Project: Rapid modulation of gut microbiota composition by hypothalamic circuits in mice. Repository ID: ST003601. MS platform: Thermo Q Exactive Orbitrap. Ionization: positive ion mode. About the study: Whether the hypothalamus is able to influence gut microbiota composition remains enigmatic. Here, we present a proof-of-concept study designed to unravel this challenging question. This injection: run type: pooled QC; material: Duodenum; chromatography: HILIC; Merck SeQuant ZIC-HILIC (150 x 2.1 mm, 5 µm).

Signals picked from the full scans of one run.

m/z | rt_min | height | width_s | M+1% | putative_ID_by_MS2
162.1048 | 10.54 | 3.2e6 | 19 | - |
162.1182 | 10.54 | 2.1e6 | 29 | - |
130.1591 | 10.54 | 1.9e6 | 51 | - |
83.0604 | 10.59 | 8.0e7 | 22 | - |
86.9086 | 10.59 | 9.6e6 | 10 | - |
127.9352 | 10.59 | 8.3e6 | 13 | - |
79.9897 | 10.70 | 2.9e8 | 13 | 0 |
200.0683 | 10.70 | 2.4e7 | 13 | 7 |
122.9245 | 10.75 | 7.7e7 | 16 | 1 |
206.8858 | 10.75 | 3.2e7 | 13 | 2 |
290.8470 | 10.75 | 1.9e7 | 13 | 3 |
80.9931 | 10.75 | 6.7e6 | 19 | - |
374.8083 | 10.75 | 5.4e6 | 13 | - |
458.7698 | 10.75 | 2.9e6 | 13 | - |
79.9921 | 10.75 | 2.2e6 | 13 | 4 |
376.8063 | 10.75 | 2.1e6 | 13 | - |
542.7316 | 10.75 | 1.7e6 | 13 | - |
79.9898 | 10.85 | 2.0e8 | 13 | 0 |
126.0220 | 10.96 | 2.4e8 | 13 | 2 |
143.0485 | 10.96 | 4.2e7 | 13 | - |
163.9778 | 10.96 | 2.0e7 | 13 | - |
167.0485 | 10.96 | 1.1e7 | 13 | - | C4H11N2O3S+
145.0443 | 10.96 | 1.9e6 | 13 | - |
118.0863 | 11.01 | 1.6e7 | 26 | - |
310.1757 | 11.01 | 2.1e6 | 13 | 14 |
141.0658 | 11.01 | 1.8e6 | 13 | - |
81.0448 | 11.07 | 2.0e7 | 25 | 5 |
95.0604 | 11.07 | 7.6e6 | 22 | - | C5H7N2+
229.1545 | 11.07 | 6.6e6 | 16 | 11 | C11H21N2O3+
132.0655 | 11.07 | 5.0e6 | 13 | - |
148.0968 | 11.07 | 2.8e6 | 13 | - | C6H14NO3+
74.0965 | 11.07 | 2.6e6 | 26 | - |
130.0862 | 11.07 | 2.1e6 | 16 | 6 |
130.1591 | 11.07 | 1.9e6 | 87 | - |
217.1294 | 11.12 | 1.9e7 | 13 | - |
114.0662 | 11.12 | 4.6e6 | 22 | - | C4H8N3O+
213.1233 | 11.12 | 1.7e6 | 13 | - | C10H17N2O3+
90.0550 | 11.18 | 2.9e8 | 13 | 3 |
120.0656 | 11.18 | 5.0e7 | 13 | 4 |
125.0760 | 11.18 | 6.5e6 | 13 | - |
94.0620 | 11.18 | 5.2e6 | 13 | - |
217.1184 | 11.18 | 3.0e6 | 10 | - | C9H17N2O4+
217.1545 | 11.18 | 2.8e6 | 10 | - |
83.0604 | 11.23 | 6.8e7 | 32 | - |
132.0806 | 11.23 | 4.4e6 | 13 | - |
132.0355 | 11.23 | 2.6e6 | 9 | - |
263.1460 | 11.28 | 1.2e8 | 13 | 8 | C8H19N6O4+
133.0800 | 11.28 | 8.3e7 | 13 | 1 |
133.0738 | 11.28 | 2.1e7 | 16 | 4 |
132.0714 | 11.28 | 1.4e7 | 13 | - |
132.0824 | 11.28 | 1.2e7 | 13 | - |
132.0723 | 11.28 | 1.2e7 | 13 | - |
134.0808 | 11.28 | 8.3e6 | 13 | - |
132.0818 | 11.28 | 8.2e6 | 13 | - |
132.0697 | 11.28 | 5.6e6 | 13 | - |
132.1183 | 11.28 | 3.9e6 | 13 | - |
132.0685 | 11.28 | 3.8e6 | 9 | - |
132.0368 | 11.28 | 3.7e6 | 13 | - |
132.0841 | 11.28 | 3.3e6 | 13 | - |
170.0325 | 11.28 | 3.3e6 | 13 | - |
264.1428 | 11.28 | 2.0e6 | 13 | - |
133.0737 | 11.33 | 1.2e7 | 16 | 7 |
154.0586 | 11.33 | 5.0e6 | 16 | 5 |
241.1544 | 11.33 | 2.6e6 | 29 | 13 | C12H21N2O3+
247.0574 | 11.33 | 2.1e6 | 13 | - |
114.0662 | 11.38 | 8.8e6 | 10 | - |
64.0160 | 11.38 | 4.0e6 | 25 | - |
144.1019 | 11.38 | 2.6e6 | 10 | - | C7H14NO2+
83.0604 | 11.44 | 6.6e7 | 35 | - |
81.0448 | 11.44 | 1.9e7 | 35 | - |
161.0920 | 11.44 | 7.3e6 | 13 | - | C6H13N2O3+
105.0420 | 11.44 | 5.2e6 | 13 | - |
189.1234 | 11.44 | 3.2e6 | 13 | - |
74.0965 | 11.44 | 2.5e6 | 45 | - |
139.1191 | 11.44 | 1.8e6 | 58 | - |
148.0604 | 11.49 | 6.3e7 | 10 | 5 | C5H9NO4 [M+H]+
130.0499 | 11.49 | 4.6e6 | 10 | - |
118.0611 | 11.49 | 1.7e6 | 10 | - |
132.0032 | 11.55 | 2.1e7 | 10 | 4 |
265.1116 | 11.55 | 1.1e7 | 13 | 11 | Thiamine, C12H17N4OS [M]+
122.0713 | 11.55 | 1.6e6 | 16 | - |
64.0160 | 11.60 | 1.7e8 | 23 | 3 |
158.9641 | 11.60 | 9.0e7 | 19 | 2 |
226.9514 | 11.60 | 8.0e7 | 16 | 3 |
430.9136 | 11.60 | 1.3e7 | 16 | 7 |
308.0908 | 11.60 | 6.1e6 | 16 | 10 |
330.0727 | 11.60 | 5.6e6 | 13 | 11 |
352.0547 | 11.60 | 4.6e6 | 10 | - |
374.0365 | 11.60 | 4.5e6 | 10 | - |
172.9797 | 11.60 | 2.8e6 | 16 | 4 |
442.0242 | 11.60 | 2.3e6 | 10 | - |
240.9670 | 11.60 | 1.8e6 | 16 | 7 |
64.0160 | 11.65 | 1.4e8 | 16 | 3 |
105.0424 | 11.65 | 1.3e8 | 13 | 5 |
90.9767 | 11.65 | 9.2e7 | 16 | 1 |
294.9387 | 11.65 | 2.9e7 | 16 | 4 |
362.9261 | 11.65 | 1.9e7 | 16 | 5 |
498.9012 | 11.65 | 7.5e6 | 16 | 8 |
566.8887 | 11.65 | 4.5e6 | 16 | 9 |
634.8760 | 11.65 | 3.0e6 | 16 | 9 |
702.8633 | 11.65 | 1.9e6 | 13 | 13 |
84.0638 | 11.71 | 2.8e6 | 19 | 4 |
199.9906 | 11.71 | 1.7e6 | 16 | 4 |
231.1702 | 11.76 | 2.0e6 | 13 | 11 |
76.0394 | 11.82 | 8.2e6 | 10 | 5 |
191.0403 | 11.82 | 7.7e6 | 10 | 5 |
259.0276 | 11.82 | 2.6e6 | 10 | - |
327.0150 | 11.82 | 1.9e6 | 10 | - |
132.1019 | 11.87 | 1.9e7 | 48 | - | C6H14NO2+
147.0765 | 11.87 | 1.9e7 | 13 | 5 | C5H11N2O3+
76.0394 | 11.87 | 1.8e7 | 13 | 2 |
120.0032 | 11.87 | 7.6e6 | 13 | - |
130.0500 | 11.87 | 4.0e6 | 13 | - |
255.9779 | 11.87 | 2.3e6 | 10 | - |
64.0160 | 11.92 | 2.5e7 | 13 | - |
133.0608 | 12.03 | 2.4e7 | 13 | 4 |
106.0499 | 12.03 | 1.7e7 | 13 | 3 |
134.0448 | 12.14 | 5.7e6 | 16 | 4 | C4H7NO4 [M+H]+
90.0550 | 12.19 | 1.2e7 | 16 | - |
83.0604 | 12.25 | 5.4e7 | 32 | - |
95.0604 | 12.25 | 7.3e6 | 39 | - | C5H7N2+
74.0965 | 12.25 | 2.5e6 | 32 | - |
361.1828 | 12.30 | 6.6e6 | 13 | 13 | C13H25N6O6+
105.0424 | 12.41 | 3.5e6 | 45 | - | C4H6N2Na+
118.0862 | 12.52 | 5.8e6 | 16 | - |
177.0869 | 12.52 | 2.4e6 | 13 | 6 |
176.1030 | 12.57 | 2.2e7 | 10 | 6 | Citrulline, C6H13N3O3 [M+H]+
198.0849 | 12.57 | 3.8e6 | 10 | - |
100.0757 | 12.57 | 1.6e6 | 52 | - |
81.0448 | 12.63 | 1.9e7 | 26 | - |
159.0764 | 12.63 | 4.3e6 | 10 | - | C6H11N2O3+
83.0604 | 12.68 | 6.4e7 | 36 | - |
90.0550 | 12.68 | 1.0e7 | 16 | - |
118.0862 | 12.68 | 6.0e6 | 13 | - |
216.0632 | 12.73 | 4.9e7 | 13 | 6 |
242.1150 | 12.73 | 3.3e6 | 13 | 8 |
238.0449 | 12.73 | 2.2e6 | 13 | - |
95.0604 | 12.84 | 6.7e6 | 16 | - | C5H7N2+
130.1591 | 12.84 | 1.9e6 | 52 | - |
132.0768 | 12.90 | 5.2e6 | 49 | 4 |
74.0965 | 12.90 | 2.7e6 | 36 | - |
100.0757 | 12.90 | 1.7e6 | 23 | - |
81.0448 | 13.00 | 1.7e7 | 16 | - |
303.1449 | 13.00 | 4.5e6 | 16 | 15 |
218.1134 | 13.00 | 2.0e6 | 13 | - |
269.1605 | 13.33 | 1.3e7 | 10 | 13 |
258.1099 | 13.49 | 8.6e8 | 13 | 9 |
83.0603 | 13.49 | 9.2e7 | 23 | 0 | C4H7N2+
515.2127 | 13.49 | 6.0e7 | 13 | 17 | C16H41N2O12P2+
81.0448 | 13.49 | 1.8e7 | 29 | 5 |
537.1943 | 13.49 | 4.8e6 | 13 | 18 | C16H40N2NaO12P2+
772.3151 | 13.49 | 4.5e6 | 13 | - |
259.1077 | 13.49 | 2.6e6 | 13 | - |
124.9991 | 13.49 | 2.4e6 | 13 | - |
296.0653 | 13.49 | 2.3e6 | 19 | 10 | C8H20NO6P [M+K]+
184.0731 | 13.49 | 2.2e6 | 13 | - | C5H15NO4P+
64.5264 | 13.49 | 2.0e6 | 13 | - |
74.0965 | 13.49 | 1.6e6 | 19 | - |
280.0916 | 13.54 | 1.4e7 | 19 | 8 |
84.0637 | 13.54 | 4.2e6 | 45 | - |
95.0603 | 13.59 | 7.4e6 | 32 | - | C5H7N2+
132.1019 | 13.70 | 4.5e8 | 10 | 6 |
90.0550 | 13.70 | 3.7e8 | 10 | 3 |
118.0862 | 13.70 | 1.7e8 | 10 | 6 |
114.0662 | 13.70 | 1.6e8 | 19 | 5 |
116.0706 | 13.70 | 1.2e8 | 10 | 6 |
166.0862 | 13.70 | 8.9e7 | 13 | 10 |
150.0583 | 13.70 | 5.1e7 | 10 | 7 | Methionine, C5H11NO2S [M+H]+
139.1190 | 13.70 | 4.3e7 | 10 | - |
76.0393 | 13.70 | 3.6e7 | 10 | 2 |
104.0706 | 13.70 | 2.8e7 | 10 | - | C4H10NO2+
177.1021 | 13.70 | 1.8e7 | 10 | - |
124.1000 | 13.70 | 1.7e7 | 10 | - |
146.0811 | 13.70 | 1.6e7 | 10 | - |
120.0655 | 13.70 | 1.6e7 | 13 | - |
74.0601 | 13.70 | 1.4e7 | 10 | 3 |
86.0964 | 13.70 | 1.2e7 | 10 | - |
160.0756 | 13.70 | 1.1e7 | 10 | - |
138.0912 | 13.70 | 1.1e7 | 13 | - |
156.0720 | 13.70 | 1.1e7 | 10 | - |
72.0808 | 13.70 | 9.1e6 | 10 | - |
176.1134 | 13.70 | 8.3e6 | 13 | - |
162.0760 | 13.70 | 7.2e6 | 10 | - |
130.0863 | 13.70 | 7.0e6 | 13 | 6 | C6H12NO2+
123.0552 | 13.70 | 4.3e6 | 13 | 6 |
180.0865 | 13.70 | 4.3e6 | 10 | - |
62.0603 | 13.70 | 4.2e6 | 10 | - |
136.0617 | 13.70 | 4.1e6 | 10 | - |
70.0652 | 13.70 | 3.4e6 | 10 | - |
133.0316 | 13.70 | 3.1e6 | 10 | - |
164.0917 | 13.70 | 3.1e6 | 10 | - |
182.0811 | 13.70 | 2.8e6 | 16 | - | Tyrosine, C9H11NO3 [M+H]+
158.1174 | 13.70 | 2.7e6 | 10 | - |
130.1590 | 13.70 | 2.5e6 | 109 | - |
142.1226 | 13.70 | 2.5e6 | 10 | - |
131.0815 | 13.70 | 2.2e6 | 13 | - |
128.0705 | 13.70 | 2.2e6 | 13 | 14 |
86.0600 | 13.70 | 2.1e6 | 13 | - |
125.0759 | 13.70 | 2.1e6 | 16 | - |
106.0499 | 13.70 | 2.1e6 | 16 | - |
